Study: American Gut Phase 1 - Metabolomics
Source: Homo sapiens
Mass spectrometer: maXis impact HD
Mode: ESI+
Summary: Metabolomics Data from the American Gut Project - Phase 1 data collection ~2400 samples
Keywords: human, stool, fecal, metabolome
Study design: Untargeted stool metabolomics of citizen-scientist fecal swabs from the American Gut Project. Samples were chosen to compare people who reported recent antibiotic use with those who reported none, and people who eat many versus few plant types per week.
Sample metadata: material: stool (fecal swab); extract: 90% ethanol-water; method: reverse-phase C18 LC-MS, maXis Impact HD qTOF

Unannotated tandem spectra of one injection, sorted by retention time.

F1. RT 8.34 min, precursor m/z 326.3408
strong (>30%): 326.3451
medium (5-30%): 123.1184 159.1139 269.1707 283.1482 283.1759

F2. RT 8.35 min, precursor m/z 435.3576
strong (>30%): 98.9845
medium (5-30%): 116.9962 285.1839 356.0953 433.2961
weak (<5%): 95.0860 110.1049 129.0564 180.9799 182.9918 198.0103 213.0050 249.0766 282.0951 367.1803 374.3774 377.2392 409.7820 415.1386 426.2861 426.3275 433.3670

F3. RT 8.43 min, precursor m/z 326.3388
strong (>30%): 326.3408
medium (5-30%): 133.1039 149.1301 284.2974 285.3000
weak (<5%): 143.0693 151.1107 162.1275 174.1413 256.2540 263.2408 265.2479 310.3158

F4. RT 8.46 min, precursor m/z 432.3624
strong (>30%): 98.9844 191.1068 432.3599
medium (5-30%): 83.0475 111.1132 125.1337 134.0875 151.0801 152.0866 164.0811 165.0911 189.0936 190.1052 191.0486 192.1115 203.1084 283.2576 389.3915 415.3459
weak (<5%): 97.0621 149.0891 153.0591 169.1235 181.0805 181.9795 194.1194 268.1677 361.1103

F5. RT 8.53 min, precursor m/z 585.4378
strong (>30%): 585.4345
medium (5-30%): 227.1997 582.4026
weak (<5%): 87.0442 89.0603 117.0571 117.0932 124.0789 138.9765 177.1171 202.1089 229.1365 232.1480 240.0689 247.1818 255.1561 283.2620 293.2068 300.2460 331.1786 562.1572 582.3482 582.5078 582.9018 583.1996 583.3473 583.4302 583.5319

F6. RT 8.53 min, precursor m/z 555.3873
strong (>30%): 555.3868
medium (5-30%): 81.0690 87.0427 123.1203 137.0618 149.1321 157.1043 158.9413 169.0427 175.1353 185.1354 224.1295 228.2046 245.1993 283.2644 300.2787 349.2550 517.3842 552.5246 552.5823 553.3335 553.4335
weak (<5%): 133.0995 134.0945 227.1990 275.2047 427.3445 553.2682

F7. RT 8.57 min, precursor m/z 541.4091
strong (>30%): 541.4081
medium (5-30%): 282.2803
weak (<5%): 87.0261 120.0897 142.0845 145.0856 166.0902 173.1151 177.1210 254.2133 259.8909 262.1790 264.2695 283.2921 288.0038 311.2929 328.2867 344.9809 345.9776 372.1057 485.2744 497.8670 522.4023 523.4891 538.8269 539.3645 539.4597 539.5368

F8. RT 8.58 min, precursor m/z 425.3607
strong (>30%): 425.3636
medium (5-30%): 116.0777 135.1151 151.0968 344.8201 370.2725 379.3122 423.3095
weak (<5%): 133.0877 137.1341 211.1096 214.9929 231.1425 233.1525 239.1419 284.8099 339.1331 369.3648 423.2660

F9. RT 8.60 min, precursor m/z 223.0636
strong (>30%): 155.9728 200.9742 209.0129 223.0622
medium (5-30%): 121.1006 154.9927 156.9777 164.9839 165.0411 165.1664 179.1824 182.9560 187.1489 198.9829 205.1940 207.0322 208.0336 211.0078 211.2678

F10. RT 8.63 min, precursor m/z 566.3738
strong (>30%): 227.1998 566.3740
medium (5-30%): 117.0897 135.1160 177.1157 199.1678 228.2016 248.2444 255.2372 256.2360 265.2541 281.2937 282.2824 283.2653 284.2645 285.1317 310.3111 311.3054 389.2623 564.3793
weak (<5%): 81.0681 99.0813 108.0888 111.1156 120.0940 149.1384 285.8040 547.4875

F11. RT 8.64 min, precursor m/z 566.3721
strong (>30%): 566.3725
medium (5-30%): 117.0885 177.1645 199.1675 227.2010 247.2377 265.2528 283.2625 563.8896
weak (<5%): 135.1184 167.1414 175.1368 177.1050 185.1557 195.1512 211.2137 235.1353 241.2135 250.2558 266.2595 282.2827 284.2640 298.2726 309.3322 310.3108 563.3420 564.3943 564.4551

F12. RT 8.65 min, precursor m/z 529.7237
strong (>30%): 117.0911 175.1343 233.1736
medium (5-30%): 108.0844 118.0951 137.1062 176.1381 187.0456 204.1579 227.1991 291.2135 292.2237 339.3345 408.3177 417.3784 527.3464 527.3965 527.4432
weak (<5%): 87.0439 109.0993 160.0781 290.0885 349.2608 357.2798 371.2446 375.3629 516.3253 526.5410

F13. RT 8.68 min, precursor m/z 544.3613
strong (>30%): 544.3590
medium (5-30%): 81.0319 113.0622 227.2012 311.3055
weak (<5%): 117.0808 123.1199 139.0707 162.9069 183.1851 186.1264 190.8973 191.1855 204.1198 215.1478 246.1527 248.1602 255.1496 301.0675 311.2829 401.2308 445.2754 495.6933 496.4246 516.2803 529.3301 541.3677 542.2814

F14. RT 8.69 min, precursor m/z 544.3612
strong (>30%): 544.3583
medium (5-30%): 81.0309 87.0447 117.0940 174.0759 175.1318 190.9105 199.1310 203.1841 213.1046 215.1452 227.1965 239.2355 257.1577 311.3089 312.3008 407.9463 528.4404 539.9945 541.5433 542.2617
weak (<5%): 140.0781 228.2048 262.0054 262.1626 263.9201 302.2071 455.7488

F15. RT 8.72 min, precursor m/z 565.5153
strong (>30%): 265.2533 282.2820 283.2640
medium (5-30%): 95.0864 99.0767 111.1162 117.0930 149.1311 155.0887 167.1427 171.1359 177.1197 191.1793 199.1655 211.1613 227.1973 247.2456 265.1244 266.2530 283.1489 284.2683 310.3089 311.2939 327.3430 365.0350 529.4175 530.5015 547.5181

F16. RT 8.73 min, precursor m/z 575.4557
strong (>30%): 171.1374 199.1697 255.2332
medium (5-30%): 87.0434 120.0950 153.1042 171.1054 175.1316 180.1895 200.1721 215.1828 218.1132 227.1707 227.2008 228.2038 256.2409 278.2477 291.2092 302.7125 311.2924 327.0893 371.2481 469.3426 572.4036 573.3603 573.4016 573.5026 573.5372

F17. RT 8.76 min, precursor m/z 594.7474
strong (>30%): 86.0607 117.0523 117.0900 135.0964 153.1159 175.1313 215.1292 227.1966 232.1679 233.1778 284.2643 310.3137 327.3362
medium (5-30%): 115.0857 116.0733 186.1260 199.1710 202.1400 218.1802 224.1344 256.2324 300.0678 304.2169 305.2346 313.7048 368.7309 381.3134 591.4189

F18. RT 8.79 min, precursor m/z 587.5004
strong (>30%): 587.4968
medium (5-30%): 101.0622 101.0931 117.0554 117.0903 131.0717 145.1083 146.1116 157.0820 171.1405 175.1299 193.1129 200.1056 204.9567 302.2775 309.2819 311.2972 331.1646 345.1729 361.3876 365.0546 418.4266 432.3842 505.2833 584.5390 584.6606 584.7117 585.3942

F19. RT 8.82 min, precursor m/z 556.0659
strong (>30%): 117.0912 175.1313 186.1243
medium (5-30%): 81.0310 81.0705 82.0348 87.0473 99.0796 108.0856 123.1183 146.1139 157.1052 187.1103 197.1187 215.1402 227.2062 233.1748 244.1629 301.2711 389.2537 429.2833 503.3265 535.5370 536.5427 553.2407 553.4080 553.8309 554.4152

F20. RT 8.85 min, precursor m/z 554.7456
strong (>30%): 117.0911 175.1335 233.1750
medium (5-30%): 81.0141 81.0313 83.0872 89.0604 108.0880 137.1063 157.1051 176.1403 204.1582 211.2190 215.1451 231.0046 244.1706 245.1706 253.2518 299.2595 313.2021 357.3814 423.3210 447.2971 505.3185 535.5536 538.8193 551.6229 552.5692

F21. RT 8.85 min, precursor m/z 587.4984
strong (>30%): 587.5003
medium (5-30%): 83.0879 117.0931 126.9990 133.0610 153.0930 233.1712 245.9480 302.7117 413.3141 475.9971 486.9941 558.0109 585.4068 585.4653 585.5302
weak (<5%): 81.0298 87.0396 123.0763 131.0689 172.0991 219.1513 291.2055 319.1357 330.9834 331.2087 339.3381 399.1100

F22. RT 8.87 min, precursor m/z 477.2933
strong (>30%): 98.9839
medium (5-30%): 253.0471 267.1791 268.1776 365.1648 421.2303 435.3617 474.3168
weak (<5%): 87.0455 109.0643 116.9999 156.0736 164.9198 189.0943 197.0278 197.1095 203.1489 237.1529 242.2833 268.1506 271.0584 283.1745 310.1269 327.1070 383.1719 436.3222 436.3618 448.3808

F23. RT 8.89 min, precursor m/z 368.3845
strong (>30%): 368.3880
medium (5-30%): 117.0941 149.1324 164.0803 166.1580 184.1646 225.0032 253.1016 256.2645 314.3104 350.3234 351.2342 355.0539
weak (<5%): 349.3172

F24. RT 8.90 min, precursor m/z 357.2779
strong (>30%): 357.2740
medium (5-30%): 83.0861 87.0046 119.0867 123.0841 133.1031 135.1152 159.1225 187.1177 189.1709 195.1424 221.1493 235.1636 240.2352 241.1903 247.1629 248.2438 249.1934 254.2452 268.3081 276.0853 283.1785 285.0037 297.2177 321.2525 337.0281 338.3452 355.2643

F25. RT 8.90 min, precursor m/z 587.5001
strong (>30%): 587.5001
medium (5-30%): 151.1154 207.1602 239.2260 297.3143 568.5339 584.4043 585.4650
weak (<5%): 81.0307 87.0785 88.0452 116.0712 139.1135 149.1096 165.1214 173.1220 188.1277 265.9605 267.1703 281.2643 285.2628 288.9941 352.8777 541.4023 556.3159 583.4326 584.4644 585.3865

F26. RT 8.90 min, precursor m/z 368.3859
strong (>30%): 368.3889
medium (5-30%): 109.1080 113.0592 144.1370 179.1403 200.2010 268.9815 284.2961 285.0108 309.0570 332.0615 350.3182 366.3597

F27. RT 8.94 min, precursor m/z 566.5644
strong (>30%): 265.2534 282.2798 283.2649 310.3107
medium (5-30%): 85.1004 87.0458 97.1019 99.0798 108.0880 117.0885 121.1035 135.1176 175.1343 177.1690 191.1803 195.1775 213.1840 233.1727 247.2451 266.2540 281.2923 284.2663 299.3135 309.3293 311.3147 327.3391 548.5169 566.5654

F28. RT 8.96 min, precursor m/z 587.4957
strong (>30%): 587.4982
medium (5-30%): 115.0733 233.1787 265.2678 585.4855
weak (<5%): 97.0947 99.0821 118.0863 125.0929 165.0847 171.1019 175.1290 203.1193 285.2983 290.9340 307.2654 309.3190 314.3076 318.0778 343.1614 371.1770 372.2423 475.9879 532.2347 554.9604 584.5174 585.4247 585.5336

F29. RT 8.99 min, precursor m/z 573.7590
strong (>30%): 117.0913 175.1322 186.1243 215.1499 233.1761
medium (5-30%): 81.0302 115.0771 118.0963 144.0997 157.1233 159.1321 178.1432 193.1430 204.1526 215.1034 244.1709 245.1613 255.1586 275.1820 277.2089 284.2917 308.2367 311.2780 322.2378 371.2255 389.2924 559.2823 571.4265

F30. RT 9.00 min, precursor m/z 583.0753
strong (>30%): 81.0312 115.0773 117.0916 186.1255 215.1445 265.2539 283.2655
medium (5-30%): 157.1052 157.1214 175.1327 227.1950 245.9372 247.8253 251.1852 255.2297 256.2313 280.2682 282.2784 284.2621 291.2190 306.2014 487.3182 545.3616 547.5007 558.0224 580.5513 581.4100 581.4468

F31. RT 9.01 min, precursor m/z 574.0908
strong (>30%): 117.0920 175.1334
medium (5-30%): 81.0314 87.0443 101.1006 108.0867 137.1158 164.1099 166.1274 167.1351 176.1405 177.1449 186.1250 215.1426 224.1822 233.1813 245.1611 251.1918 264.2504 273.1903 291.2178 302.2091 311.2294 349.2650 371.2430 429.2796 517.2799 571.4175

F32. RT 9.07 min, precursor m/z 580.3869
strong (>30%): 580.3831
medium (5-30%): 87.0477 99.0834 101.0943 117.0918 141.1258 148.0860 157.1221 185.1109 186.1248 214.1241 215.1417 227.1994 228.2101 233.1725 247.8292 255.2316 282.2749 283.2625 296.2621 297.2997 299.3089 323.3011 324.2930 331.2338 439.2790 564.3874 578.3803

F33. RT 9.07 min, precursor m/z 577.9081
strong (>30%): 81.0302 117.0904 118.0927 137.1092 175.1336 186.1218 215.1465 233.1752 244.1670 447.2939 575.3716 575.4136 576.3826 577.9168
medium (5-30%): 81.0672 87.0430 157.1127 186.1874 227.2029 234.1738 241.0800 255.2371 283.2582 324.2859 331.2157 389.2170 564.3616 574.3594

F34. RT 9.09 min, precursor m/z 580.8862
strong (>30%): 81.0330 117.0910 175.1326 186.1255 199.1689 244.1659 265.2576 282.2822 283.2648 291.2188 302.2156 341.3111 438.2810 560.5261 578.5947
medium (5-30%): 117.0670 167.1411 209.8861 255.2331 301.2026 310.3146 342.7211 445.2732 467.8211 525.3517 548.5272 569.3977 578.4064

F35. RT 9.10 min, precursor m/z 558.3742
strong (>30%): 558.3732
medium (5-30%): 85.1025 95.0864 101.0594 109.1039 117.0896 133.0912 177.1268 203.1259 227.2065 245.1695 251.1494 255.2311 283.2635 284.2630 315.1481 335.1450 349.3409 367.7390 379.2723 447.2885 503.3315 513.4072 515.3165 525.3971 538.4041 542.4954 556.3678

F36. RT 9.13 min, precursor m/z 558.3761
strong (>30%): 558.3774
medium (5-30%): 87.0448 97.1027 114.0878 115.0767 117.0898 124.0826 133.0875 147.0888 152.0676 164.1495 182.1781 183.1677 203.1251 267.2140 273.2549 280.8802 285.2734 313.2147 319.1479 354.0317 499.4211 503.4140 539.2806 542.3630 555.4236 556.3811 556.5379

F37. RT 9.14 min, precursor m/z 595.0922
strong (>30%): 117.0892 175.1334 233.1764 310.3103 311.2986 313.2749 575.5028
medium (5-30%): 81.0298 87.0460 108.0897 115.0761 186.1248 204.1527 215.1452 233.1471 244.1708 291.2150 309.3273 337.2878 338.9785 349.2579 358.0744 429.2743 447.3002 473.4582 593.4232 593.4897 593.5892

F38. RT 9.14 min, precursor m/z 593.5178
strong (>30%): 117.0917 175.1348 186.1253 233.1746 310.3087
medium (5-30%): 87.0433 115.0762 157.1227 195.1493 204.1570 215.1487 221.0855 234.1778 255.1511 263.2420 291.2265 309.3246 313.2050 313.2752 331.2045 337.2660 371.2420 447.2940 505.3173 575.5141 576.5074 591.4911 591.5551

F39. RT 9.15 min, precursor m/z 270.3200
strong (>30%): 107.0861 123.1159 149.0956 226.2126 227.2424 252.1735

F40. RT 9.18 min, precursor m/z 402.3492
strong (>30%): 137.0611 402.3477
medium (5-30%): 136.0526 138.0673 163.0792 177.0911
weak (<5%): 81.0741 85.1004 97.1006 99.0969 111.1168 149.0628 150.0686 151.0753 152.0783 178.0919 192.1206 199.0830 206.1262 207.2103 263.1369 289.2119 355.2260 374.3125 392.9872 400.2380 400.2819 400.3489

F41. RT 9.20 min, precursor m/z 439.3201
strong (>30%): 98.9840
medium (5-30%): 100.9875 116.9938 268.1741 437.1943 437.2356 439.3138
weak (<5%): 80.9763 99.0789 148.0048 173.0279 175.1371 186.1096 187.1466 202.1661 262.8500 269.1700 278.1395 325.8768

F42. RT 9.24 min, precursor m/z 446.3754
strong (>30%): 81.0703 139.0739 149.0239 399.2303 417.3740 427.3720 428.3633 444.2927
medium (5-30%): 86.9096 95.0822 109.0965 120.0910 141.1728 161.0617 165.0969 188.0848 205.1160 217.1347 305.2082 360.2417 385.3397 425.7245 429.0954 429.3685 443.3015 443.3447 443.8030 444.4279

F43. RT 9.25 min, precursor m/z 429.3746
strong (>30%): 165.0907 427.3027 429.3758
medium (5-30%): 121.8875 135.0849 146.1069 151.0767 161.0962 163.1103 165.0519 166.0992 167.0763 174.0278 177.0932 179.1039 181.0832 193.0842 201.1319 203.1074 205.1227 219.1394 221.1133 233.1711 249.1496 279.9507 403.3573 413.3377 427.4224

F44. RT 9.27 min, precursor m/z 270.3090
strong (>30%): 144.0985 206.2017 213.1382 230.2446

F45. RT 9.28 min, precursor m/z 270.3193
strong (>30%): 85.1016 131.0911 133.0823

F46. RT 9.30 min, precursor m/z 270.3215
strong (>30%): 81.0695 85.1017 153.1268 156.0230 195.1738 202.2252 254.2086

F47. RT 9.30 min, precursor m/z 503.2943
strong (>30%): 84.0419 121.0275 175.1351 203.1471 233.1797 297.8342 337.2344 343.1511 354.3709 412.2686 457.2849 458.2754 500.4473 501.3613 501.4829
medium (5-30%): 147.1165 165.0824 306.2805 311.2903 399.2368

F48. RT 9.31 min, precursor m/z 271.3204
strong (>30%): 271.3203
medium (5-30%): 85.0967 108.0446 177.1537 203.1813 269.2221

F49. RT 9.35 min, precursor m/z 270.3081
strong (>30%): 113.1305 121.1047 222.0851 224.9520 226.2475

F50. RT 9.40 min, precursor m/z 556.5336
strong (>30%): 556.5334
medium (5-30%): 87.0421 90.0913 98.9863 100.0777 102.0624 115.0766 133.0843 192.1831 203.1319 252.2478 252.2762 254.2849 255.2373 268.9731 281.1530 284.2919 303.3104 399.3030 421.2535 520.5060 536.4967 538.5144 539.5261 554.3347 554.3755 554.4297 554.4658

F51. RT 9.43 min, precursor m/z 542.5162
strong (>30%): 270.2801 524.5016 542.5200
medium (5-30%): 87.0447 90.0635 124.0909 124.9742 145.0822 151.0722 198.1930 204.9937 236.9821 252.2734 279.1621 281.2729 284.2845 286.9956 303.0547 316.2783 365.1548 517.2999 521.4538 525.4971 526.5161 539.2850 539.5346 540.3126 540.5357
